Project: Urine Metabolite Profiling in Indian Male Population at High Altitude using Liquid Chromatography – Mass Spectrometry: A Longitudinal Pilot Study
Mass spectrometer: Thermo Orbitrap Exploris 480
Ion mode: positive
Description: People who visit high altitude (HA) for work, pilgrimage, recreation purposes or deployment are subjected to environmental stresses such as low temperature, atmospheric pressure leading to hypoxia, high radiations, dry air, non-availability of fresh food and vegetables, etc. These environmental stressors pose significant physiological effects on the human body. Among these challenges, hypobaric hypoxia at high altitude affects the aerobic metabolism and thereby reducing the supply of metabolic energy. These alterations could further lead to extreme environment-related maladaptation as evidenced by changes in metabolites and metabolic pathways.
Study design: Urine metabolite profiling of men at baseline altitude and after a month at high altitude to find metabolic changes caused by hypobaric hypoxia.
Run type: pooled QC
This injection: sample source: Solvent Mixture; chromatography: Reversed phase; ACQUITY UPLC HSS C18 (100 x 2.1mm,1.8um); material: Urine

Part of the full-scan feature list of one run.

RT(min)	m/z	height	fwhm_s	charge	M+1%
7.35	225.185	4.4e6	6	-	-
7.35	281.175	4.3e6	28	-	-
7.35	398.254	4.2e6	9	-	-
7.35	207.174	3.7e6	8	-	-
7.35	263.164	3.6e6	23	-	-
7.35	229.144	3.6e6	8	-	-
7.35	506.260	3.4e6	9	-	-
7.35	459.221	3.4e6	5	-	-
7.35	261.206	3.2e6	4	-	-
7.35	469.218	3.2e6	4	-	-
7.35	189.164	3.1e6	12	-	-
7.35	350.163	3.0e6	7	-	-
7.35	546.291	2.6e6	12	-	-
7.37	229.126	1.3e7	4	-	-
7.37	528.317	1.2e7	5	-	-
7.37	221.154	1.1e7	39	1	18
7.37	249.149	9.3e6	8	1	16
7.37	571.323	7.1e6	5	-	-
7.37	384.184	7.1e6	5	-	-
7.37	511.291	6.4e6	4	-	-
7.37	425.181	5.4e6	7	-	-
7.37	682.362	5.3e6	3	-	-
7.37	231.138	4.9e6	9	-	-
7.37	352.212	4.9e6	4	-	-
7.37	479.269	3.0e6	12	-	-
7.37	385.223	2.9e6	13	-	-
7.37	456.223	2.9e6	7	-	-
7.37	370.259	2.7e6	5	-	-
7.37	262.184	2.7e6	6	-	-
7.38	406.208	1.5e7	6	1	16
7.38	253.144	7.1e6	6	-	-
7.38	398.200	6.2e6	7	-	-
7.38	463.254	4.3e6	12	-	-
7.38	427.197	4.0e6	5	-	-
7.38	517.301	3.9e6	11	-	-
7.38	315.196	3.9e6	5	-	-
7.38	288.160	3.3e6	6	-	-
7.38	443.191	2.9e6	10	-	-
7.40	602.354	1.5e7	5	1	30
7.40	629.389	1.4e7	5	1	35
